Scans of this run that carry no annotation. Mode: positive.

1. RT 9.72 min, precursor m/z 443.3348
m/z (Th);Abund
123.0409;5
137.0561;3
179.0674;3
181.0849;2
197.0783;3
209.0785;2
211.0966;2
237.1100;3
441.2065;2
443.3336;100

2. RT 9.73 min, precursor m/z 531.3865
m/z (Th);Abund
120.0792;11
123.0419;4
162.0539;6
179.0793;4
181.0836;3
197.0807;3
487.3862;4
529.3622;3
529.4185;6
531.3867;100

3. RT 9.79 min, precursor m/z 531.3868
m/z (Th);Abund
123.0432;4
137.0574;4
175.0883;3
181.0802;4
197.0799;3
207.1009;2
227.0795;13
529.3578;2
529.4249;5
531.3875;100

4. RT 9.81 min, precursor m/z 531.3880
m/z (Th);Abund
123.0413;3
181.0783;3
197.0804;2
208.0423;9
210.0536;2
225.0690;9
227.0779;7
529.3632;3
529.4257;5
531.3873;100

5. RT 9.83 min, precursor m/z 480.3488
m/z (Th);Abund
123.0403;7
172.0391;13
179.0678;3
193.0844;5
235.1350;4
237.1111;6
267.1216;4
437.3580;3
477.3736;4
480.3510;100

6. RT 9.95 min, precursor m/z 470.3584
m/z (Th);Abund
123.0414;6
137.0957;3
179.1027;3
181.0839;3
209.0778;9
209.1181;4
237.1099;3
267.1161;4
468.3417;17
470.3573;100

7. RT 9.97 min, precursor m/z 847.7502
m/z (Th);Abund
116.0702;42
117.0735;2
424.3788;100
425.3819;29
426.3860;4

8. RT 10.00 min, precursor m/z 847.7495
m/z (Th);Abund
116.0702;45
117.0736;3
424.3790;100
425.3826;30
426.3852;5

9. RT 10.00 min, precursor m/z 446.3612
m/z (Th);Abund
103.0536;1
104.0563;1
121.0641;30
122.0672;3
138.0520;2
138.0916;4
443.3343;13
444.3387;7
446.3614;100

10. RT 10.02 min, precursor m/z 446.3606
m/z (Th);Abund
121.0639;8
123.0411;1
138.0517;2
138.0942;2
183.0624;1
197.0783;1
443.2885;1
443.3357;17
444.3352;11
446.3612;100

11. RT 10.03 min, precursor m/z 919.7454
m/z (Th);Abund
446.3607;100
447.3643;28
448.3672;4
496.3765;46
497.3798;16
498.3836;2

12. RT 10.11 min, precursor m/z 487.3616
m/z (Th);Abund
123.0415;4
137.0579;2
181.0847;2
197.0797;2
209.0768;1
305.1575;1
484.3734;59
485.2914;2
485.3781;38
487.3613;100

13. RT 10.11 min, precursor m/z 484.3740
m/z (Th);Abund
121.0626;2
123.0418;3
137.0576;3
181.0815;2
193.0827;2
197.0775;2
209.0792;2
211.0884;2
251.1227;1
484.3744;100

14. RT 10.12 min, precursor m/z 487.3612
m/z (Th);Abund
123.0400;4
165.0524;2
181.0831;2
209.0791;3
305.1576;2
431.3453;2
484.3721;21
485.3185;1
485.3799;12
487.3611;100

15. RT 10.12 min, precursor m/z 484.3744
m/z (Th);Abund
121.0621;7
123.0417;12
137.0569;10
159.0765;6
181.0823;7
197.0788;5
209.0796;7
235.1314;6
237.1113;7
484.3752;100

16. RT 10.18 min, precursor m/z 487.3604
m/z (Th);Abund
113.0688;2
123.0440;3
165.0537;1
181.0818;2
197.0780;2
209.0791;2
305.1563;2
484.3749;3
485.3720;3
487.3617;100

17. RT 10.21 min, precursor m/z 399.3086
m/z (Th);Abund
123.0417;11
137.0564;4
181.0829;3
191.0692;3
193.0807;3
197.0773;4
209.0767;8
211.0901;3
237.1082;4
399.3088;100

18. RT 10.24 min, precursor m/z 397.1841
m/z (Th);Abund
123.0424;75
181.0826;32
193.0829;30
209.0797;100
223.0927;61
237.1132;50
249.1443;38
251.1270;32
267.1214;35
395.2087;32

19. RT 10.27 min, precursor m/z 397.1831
m/z (Th);Abund
123.0408;57
179.0670;53
181.0873;37
183.0622;35
193.0816;40
197.0783;31
209.0772;100
237.1078;31
267.1201;37
397.1846;62

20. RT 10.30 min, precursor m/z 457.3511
m/z (Th);Abund
121.0613;4
123.0415;8
137.0574;6
165.0515;5
193.0847;3
209.0795;7
237.1093;3
269.1398;3
455.2600;4
457.3505;100

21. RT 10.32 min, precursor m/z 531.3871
m/z (Th);Abund
123.0415;5
137.0556;2
181.0844;2
195.1006;2
197.0778;2
237.1090;2
251.1270;3
529.3695;2
529.4227;1
531.3866;100

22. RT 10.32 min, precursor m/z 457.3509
m/z (Th);Abund
86.0981;3
123.0426;8
132.1018;4
165.0514;5
193.0846;5
197.0778;3
209.0803;5
237.1068;4
295.1508;3
457.3506;100

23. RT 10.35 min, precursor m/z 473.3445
m/z (Th);Abund
120.0804;3
123.0412;4
137.0569;3
144.0798;34
145.0833;17
195.0991;3
209.0791;4
237.1095;2
471.3330;5
473.3454;100

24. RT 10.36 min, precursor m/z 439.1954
m/z (Th);Abund
123.0421;77
137.0580;51
179.1021;42
181.0819;39
209.0775;100
235.1314;61
237.1119;40
251.1236;60
267.1200;72
437.2327;59

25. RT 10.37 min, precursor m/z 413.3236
m/z (Th);Abund
123.0422;10
181.0864;4
209.0766;9
217.1023;3
223.0927;3
239.0908;4
267.1153;4
283.1130;3
411.1964;3
413.3231;100

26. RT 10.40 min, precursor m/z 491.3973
m/z (Th);Abund
123.0430;3
177.0895;2
263.1627;2
267.1230;2
293.1401;2
488.3650;16
489.2485;2
489.2963;2
489.3626;10
491.3972;100

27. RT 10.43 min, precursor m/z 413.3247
m/z (Th);Abund
123.0427;5
137.0550;3
165.0539;3
209.0792;6
211.0960;3
223.0957;6
255.1178;3
267.1187;4
279.1614;4
413.3239;100

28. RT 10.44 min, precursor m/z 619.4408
m/z (Th);Abund
123.0408;3
329.1552;3
338.3419;4
355.3704;4
540.0056;5
558.0114;2
616.5394;3
617.3633;2
617.4219;3
619.4401;100

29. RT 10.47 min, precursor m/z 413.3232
m/z (Th);Abund
86.0625;3
123.0401;5
181.0852;4
197.0771;3
207.0970;2
209.0771;6
217.1020;3
223.0973;4
225.0773;3
413.3240;100

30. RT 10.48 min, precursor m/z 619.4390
m/z (Th);Abund
123.0400;3
137.0585;2
181.0840;3
197.0759;2
237.1111;3
329.1563;3
540.0023;5
616.5321;3
617.4665;3
619.4402;100

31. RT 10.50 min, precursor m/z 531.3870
m/z (Th);Abund
123.0413;4
137.0546;2
181.0848;2
193.0829;1
195.0986;2
255.1185;1
267.1202;2
529.3725;2
529.4595;29
531.3865;100

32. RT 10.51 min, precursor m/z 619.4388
m/z (Th);Abund
123.0422;3
197.0778;2
209.0777;3
235.1285;2
477.9871;3
540.0082;7
617.3392;3
617.4565;3
617.5256;2
619.4392;100

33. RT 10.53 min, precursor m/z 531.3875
m/z (Th);Abund
123.0423;3
137.0574;2
193.0838;1
197.0782;2
209.0792;2
237.1122;2
251.1271;1
529.3670;1
529.4585;30
531.3870;100

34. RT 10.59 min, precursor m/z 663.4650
m/z (Th);Abund
123.0419;4
223.0962;4
239.1235;3
309.1321;2
323.1469;3
329.1576;3
661.4149;2
661.4732;4
661.5491;2
663.4664;100

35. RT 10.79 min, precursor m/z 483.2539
m/z (Th);Abund
123.0408;100
137.0547;44
179.1051;28
181.0836;59
209.0777;33
237.1100;71
253.1052;31
295.1513;70
481.2430;41
483.2547;29

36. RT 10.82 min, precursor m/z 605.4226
m/z (Th);Abund
123.0417;5
137.0588;4
181.0839;4
193.0828;3
237.1077;3
253.1036;3
478.2959;3
603.4041;6
603.4857;5
605.4239;100

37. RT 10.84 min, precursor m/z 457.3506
m/z (Th);Abund
123.0412;3
137.0597;3
181.0825;3
193.0841;3
197.0778;3
209.0812;4
251.1268;2
269.1359;3
325.1613;2
457.3507;100

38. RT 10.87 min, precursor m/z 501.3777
m/z (Th);Abund
123.0412;6
137.0585;2
181.0817;2
195.1006;2
197.0767;3
209.0811;2
211.0957;2
237.1163;3
293.1352;2
501.3777;100

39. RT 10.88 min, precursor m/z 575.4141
m/z (Th);Abund
123.0416;2
177.0898;2
179.0703;1
181.0846;2
195.0983;2
197.0793;2
237.1078;1
293.1375;1
573.3954;3
575.4130;100

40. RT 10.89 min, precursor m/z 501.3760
m/z (Th);Abund
123.0412;5
181.0828;3
193.0813;2
197.0804;3
237.1077;4
255.1214;3
295.1527;2
499.2589;2
499.3571;3
501.3761;100

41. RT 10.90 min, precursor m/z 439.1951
m/z (Th);Abund
123.0410;100
179.0666;31
181.0835;61
195.0992;31
209.0785;40
223.0953;30
235.1321;38
237.1119;37
251.1269;30
437.2104;33

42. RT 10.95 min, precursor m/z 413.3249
m/z (Th);Abund
123.0402;8
124.0481;2
181.0838;5
196.1060;2
209.0788;4
223.0924;5
225.0739;2
237.1117;4
267.1240;5
413.3244;100

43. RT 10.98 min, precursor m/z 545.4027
m/z (Th);Abund
123.0424;5
181.0823;3
197.0801;3
209.0793;3
478.2943;21
479.2960;2
543.3509;3
543.3988;3
543.4315;3
545.4034;100

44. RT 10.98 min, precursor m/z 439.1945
m/z (Th);Abund
123.0407;74
181.0819;41
193.0865;34
209.0803;100
223.0937;44
237.1118;76
253.1031;39
293.1364;31
437.1774;34
437.2370;90

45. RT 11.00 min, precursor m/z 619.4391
m/z (Th);Abund
123.0407;4
197.0784;2
237.1091;2
369.1852;2
478.2957;2
480.2945;2
540.0056;2
617.3329;2
617.4253;4
619.4390;100

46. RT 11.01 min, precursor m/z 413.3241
m/z (Th);Abund
123.0405;6
181.0846;2
183.0612;2
209.0786;9
221.1158;2
223.0933;8
267.1174;2
279.1599;3
283.1234;2
413.3230;100

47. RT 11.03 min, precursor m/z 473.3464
m/z (Th);Abund
123.0428;5
137.0582;2
193.0843;3
197.0770;4
211.0953;2
281.1368;2
305.1581;2
471.2910;2
471.3311;4
473.3459;100

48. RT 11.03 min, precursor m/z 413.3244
m/z (Th);Abund
123.0417;3
137.0568;4
179.0699;3
207.1006;3
209.0802;9
223.0931;4
253.1044;3
265.1010;3
279.1574;3
413.3248;100

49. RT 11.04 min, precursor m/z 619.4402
m/z (Th);Abund
123.0415;4
177.0859;2
181.0841;3
197.0774;2
209.0761;2
237.1101;2
323.1432;2
478.2995;2
617.4048;3
619.4402;100

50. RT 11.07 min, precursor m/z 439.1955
m/z (Th);Abund
123.0412;100
137.0567;30
181.0839;42
193.0839;28
209.0780;37
237.1124;47
251.0870;29
251.1228;34
255.1204;26
437.2130;45

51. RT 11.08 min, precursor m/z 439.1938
m/z (Th);Abund
123.0408;100
137.0565;38
181.0828;38
193.0829;56
209.0783;55
223.0945;49
237.1102;35
267.1180;32
307.1489;30
437.2101;32

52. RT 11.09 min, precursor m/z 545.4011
m/z (Th);Abund
181.0850;4
197.0802;2
209.0791;4
283.1166;3
478.2926;33
479.2970;10
480.2968;2
543.3030;2
543.4362;3
545.4017;100

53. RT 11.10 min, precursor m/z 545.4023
m/z (Th);Abund
123.0413;4
181.0837;2
191.0693;2
209.0774;2
255.1170;2
478.2949;37
479.2990;8
480.3030;2
543.4022;3
545.4031;100

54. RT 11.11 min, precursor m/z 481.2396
m/z (Th);Abund
123.0430;18
181.0836;13
209.0783;12
237.1102;23
251.1270;9
279.1225;10
295.1506;14
478.2928;100
479.2262;10
479.2977;63

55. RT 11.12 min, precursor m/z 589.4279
m/z (Th);Abund
123.0425;4
177.0870;3
181.0830;3
197.0790;3
209.0773;3
283.1540;2
311.1463;2
587.4209;3
587.4989;3
589.4272;100

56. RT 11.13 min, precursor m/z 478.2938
m/z (Th);Abund
137.0549;3
181.0836;4
193.0828;4
205.0810;3
249.1103;3
293.1357;3
417.2956;3
475.3289;5
476.3448;3
478.2932;100

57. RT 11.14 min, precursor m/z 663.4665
m/z (Th);Abund
123.0407;6
179.1025;3
181.0798;3
237.1121;3
271.1136;3
351.1717;3
478.2882;3
479.3000;4
661.4584;3
663.4642;100

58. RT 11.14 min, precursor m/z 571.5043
m/z (Th);Abund
123.0406;17
137.0560;13
181.0833;10
195.0993;8
197.0802;8
209.0786;10
237.1062;11
295.1516;9
569.4822;8
571.5073;100

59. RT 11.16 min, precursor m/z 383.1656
m/z (Th);Abund
123.0413;100
164.0796;29
181.0836;36
183.0619;57
193.0819;30
197.0790;41
209.0770;82
237.1053;52
255.1185;55
381.1898;50

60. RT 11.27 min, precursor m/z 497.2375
m/z (Th);Abund
123.0415;100
137.0589;60
165.0550;72
179.0666;65
181.0871;66
195.0996;98
209.0790;81
237.1125;65
295.1537;68
495.2608;69

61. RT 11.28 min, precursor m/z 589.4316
m/z (Th);Abund
123.0427;2
137.0580;3
181.0830;3
197.0792;4
237.1126;3
251.1281;3
587.3791;3
587.5137;5
587.5519;14
589.4302;100

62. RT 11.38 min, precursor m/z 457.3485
m/z (Th);Abund
123.0400;7
137.0583;2
179.0683;2
181.0817;4
193.0822;2
195.1004;2
197.0789;2
209.0780;6
237.1093;4
457.3500;100

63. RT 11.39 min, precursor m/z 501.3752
m/z (Th);Abund
123.0417;5
177.0874;2
181.0835;4
197.0785;3
209.0768;2
237.1078;2
251.1283;2
369.1858;2
499.2476;2
501.3760;100

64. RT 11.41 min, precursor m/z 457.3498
m/z (Th);Abund
123.0416;8
137.0566;4
179.0666;2
181.0847;2
197.0789;4
209.0780;4
223.0923;2
251.1262;3
311.1448;2
457.3505;100

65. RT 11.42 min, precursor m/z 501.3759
m/z (Th);Abund
123.0403;4
137.0584;2
179.0678;2
181.0850;3
195.0974;3
197.0799;4
223.0919;2
237.1068;2
499.3660;4
501.3758;100

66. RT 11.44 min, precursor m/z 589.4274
m/z (Th);Abund
123.0411;5
137.0558;2
181.0821;2
195.0980;2
197.0766;5
267.1194;2
587.3966;3
587.4760;3
587.5417;5
589.4286;100

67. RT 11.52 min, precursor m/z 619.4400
m/z (Th);Abund
181.0846;3
183.0609;1
197.0805;1
209.0790;2
329.1577;2
477.9883;2
478.2950;3
540.0046;2
617.4059;2
619.4396;100

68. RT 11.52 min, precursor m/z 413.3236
m/z (Th);Abund
123.0427;5
179.0660;3
181.0842;2
183.0632;2
197.0814;2
209.0798;5
211.0933;2
251.1232;4
267.1143;2
413.3248;100

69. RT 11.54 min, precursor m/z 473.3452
m/z (Th);Abund
123.0412;4
132.9875;1
181.0809;3
209.0790;3
235.0946;1
237.1068;2
267.1202;2
471.2455;2
471.3303;4
473.3465;100

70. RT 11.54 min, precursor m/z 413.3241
m/z (Th);Abund
123.0419;15
179.0677;4
209.0782;5
211.0917;3
223.0970;3
255.1218;3
267.1215;4
281.1367;3
411.1659;2
413.3224;100

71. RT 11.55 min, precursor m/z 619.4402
m/z (Th);Abund
123.0421;3
195.1012;2
197.0793;2
209.0807;1
329.1561;2
478.2932;2
539.9987;2
617.3181;2
617.4164;3
619.4398;100

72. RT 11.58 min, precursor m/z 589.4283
m/z (Th);Abund
123.0413;6
193.0811;2
195.0983;3
251.1257;2
255.1192;2
329.1609;3
587.4233;5
587.4734;4
587.5451;2
589.4282;100

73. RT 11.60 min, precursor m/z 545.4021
m/z (Th);Abund
137.0557;2
179.0663;2
181.0843;3
209.0795;3
478.2919;40
479.2961;13
480.2987;3
543.3489;2
543.3859;2
545.4027;100

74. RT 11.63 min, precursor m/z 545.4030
m/z (Th);Abund
123.0412;4
209.0788;2
255.1217;2
349.1863;2
478.2932;34
479.2965;6
480.2963;3
543.3876;2
543.4349;2
545.4025;100

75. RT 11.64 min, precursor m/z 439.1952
m/z (Th);Abund
121.0628;44
123.0415;100
137.0562;38
181.0814;57
193.0827;47
195.0990;42
197.0810;57
209.0797;61
237.1094;90
437.2193;41

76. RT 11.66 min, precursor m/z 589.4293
m/z (Th);Abund
123.0408;4
137.0562;2
181.0855;2
197.0791;3
255.1214;3
271.1149;2
329.1603;2
587.4225;4
587.4663;4
589.4283;100

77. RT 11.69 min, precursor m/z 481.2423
m/z (Th);Abund
123.0420;15
177.0864;10
181.0839;15
195.0992;12
209.0789;14
235.1312;8
237.1123;10
251.1246;10
478.2957;100
479.2979;61

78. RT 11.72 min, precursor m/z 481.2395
m/z (Th);Abund
123.0412;15
181.0845;14
193.0827;10
223.0944;9
237.1103;16
251.1234;9
253.1392;10
478.2951;100
479.2967;57
481.2386;11

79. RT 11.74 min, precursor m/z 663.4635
m/z (Th);Abund
123.0411;2
137.0560;3
197.0789;2
209.0769;5
221.1179;3
237.1098;3
329.1556;2
661.4507;4
661.5381;3
663.4640;100

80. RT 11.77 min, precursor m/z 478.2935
m/z (Th);Abund
123.0418;4
137.0579;3
179.0687;3
193.0842;5
197.0761;3
235.0927;4
293.1334;3
417.2953;3
475.3448;4
478.2932;100

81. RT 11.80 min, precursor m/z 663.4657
m/z (Th);Abund
123.0388;3
137.0578;3
191.0644;2
195.0997;2
197.0784;2
237.1110;2
337.1602;3
478.2876;4
661.4434;5
663.4642;100

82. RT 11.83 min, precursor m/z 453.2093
m/z (Th);Abund
123.0429;100
137.0549;64
181.0826;70
209.0768;97
221.1181;59
223.0962;72
237.1078;73
265.1053;69
451.2325;88
453.2031;73

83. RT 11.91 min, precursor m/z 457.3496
m/z (Th);Abund
121.0609;2
123.0406;6
181.0823;3
197.0795;3
209.0800;3
251.1264;2
253.1048;3
255.1234;4
455.2374;2
457.3502;100

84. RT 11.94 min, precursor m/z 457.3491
m/z (Th);Abund
123.0415;9
137.0567;3
183.0600;3
209.0788;4
221.1142;2
255.1188;3
267.1195;2
325.1219;2
325.1573;4
457.3490;100

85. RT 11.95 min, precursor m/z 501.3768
m/z (Th);Abund
123.0411;4
179.0670;2
181.0835;3
195.0985;2
197.0763;2
211.0917;2
251.1253;2
267.1208;2
311.1454;2
501.3758;100

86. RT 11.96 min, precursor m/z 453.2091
m/z (Th);Abund
123.0401;86
163.0717;76
177.0864;53
179.0676;64
193.0814;64
209.0784;97
221.1145;58
237.1110;69
267.1179;100
451.2299;85

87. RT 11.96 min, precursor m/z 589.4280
m/z (Th);Abund
123.0419;4
181.0836;4
193.0811;2
197.0782;4
209.0773;4
267.1229;2
329.1569;3
587.3494;3
587.4227;2
589.4277;100

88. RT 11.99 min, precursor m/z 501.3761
m/z (Th);Abund
123.0424;6
137.0586;3
181.0848;4
195.0999;4
197.0802;3
223.0928;3
237.1098;5
253.1058;2
295.1595;2
501.3760;100

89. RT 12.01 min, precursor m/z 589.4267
m/z (Th);Abund
123.0415;5
181.0837;5
195.0976;3
197.0737;4
209.0793;3
237.1102;2
269.1384;2
329.1593;3
587.4241;5
589.4263;100

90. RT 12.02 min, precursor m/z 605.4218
m/z (Th);Abund
123.0417;2
137.0590;3
193.0835;4
197.0785;4
237.1142;2
263.1252;2
307.1250;2
478.2952;4
603.4091;5
605.4218;100

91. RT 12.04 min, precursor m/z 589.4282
m/z (Th);Abund
123.0412;5
163.0730;2
195.0986;4
209.0796;3
223.0937;2
253.1020;2
329.1581;2
587.4257;2
587.4974;4
589.4283;100

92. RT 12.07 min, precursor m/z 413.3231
m/z (Th);Abund
123.0437;4
193.0810;3
197.0759;3
209.0763;6
221.1145;3
223.0948;5
225.0769;2
253.1422;3
283.1127;3
413.3235;100

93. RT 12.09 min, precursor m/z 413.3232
m/z (Th);Abund
123.0411;7
125.0214;3
137.0581;4
183.0611;3
197.0807;3
209.0767;5
223.0972;5
279.1229;3
295.1495;3
413.3225;100

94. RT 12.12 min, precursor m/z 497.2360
m/z (Th);Abund
123.0423;97
137.0592;100
193.0836;63
195.0977;81
209.0794;59
235.1314;53
237.1107;85
251.1229;62
253.1055;50
495.2554;55

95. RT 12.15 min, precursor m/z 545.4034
m/z (Th);Abund
123.0420;3
193.0794;2
209.0773;3
478.2954;51
479.3010;14
480.2979;3
543.3323;2
543.3832;3
543.4360;3
545.4024;100

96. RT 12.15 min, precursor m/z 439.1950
m/z (Th);Abund
123.0404;100
163.0733;49
181.0837;63
193.0840;69
209.0807;56
219.0999;43
237.1108;49
267.1201;48
307.1489;38
437.2275;65

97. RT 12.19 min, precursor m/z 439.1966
m/z (Th);Abund
123.0415;100
163.0726;35
179.0675;52
181.0817;45
209.0784;55
223.0925;45
237.1080;62
251.1224;35
267.1183;48
437.2407;63

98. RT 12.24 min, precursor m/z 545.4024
m/z (Th);Abund
123.0423;5
137.0568;2
181.0818;3
197.0788;3
349.1897;2
478.2938;100
479.2975;27
480.2950;7
543.3878;2
545.4017;78

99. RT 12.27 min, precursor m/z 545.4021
m/z (Th);Abund
211.0969;2
478.2935;100
479.2960;29
480.2940;8
545.4009;73

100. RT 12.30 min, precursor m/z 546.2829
m/z (Th);Abund
478.2954;100
479.2981;30
480.2968;7

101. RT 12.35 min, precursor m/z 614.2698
m/z (Th);Abund
226.9507;4
478.2949;100
479.2950;29
480.2992;12

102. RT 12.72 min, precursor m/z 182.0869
m/z (Th);Abund
97.9686;100
113.9632;78
115.9791;9
116.9708;14
118.9406;15
123.0811;12
131.9739;38
136.9538;13
141.9598;11
174.9853;7

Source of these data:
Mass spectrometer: maXis
Preparation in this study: Fatty acids chemically coupled to amines; crude mixtures analysed by LC-MS/MS on a Bruker maXis Q-ToF in positive mode, Kinetex polar C18 column, water/acetonitrile with 0.1% formic acid gradient.
Run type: standard
Material: synthetic N-acyl amide mixture from C21:0 fatty acid
Method: LC-MS/MS positive mode, maXis Q-ToF
Study: Synthetic mixtures of acyl amides
Accession: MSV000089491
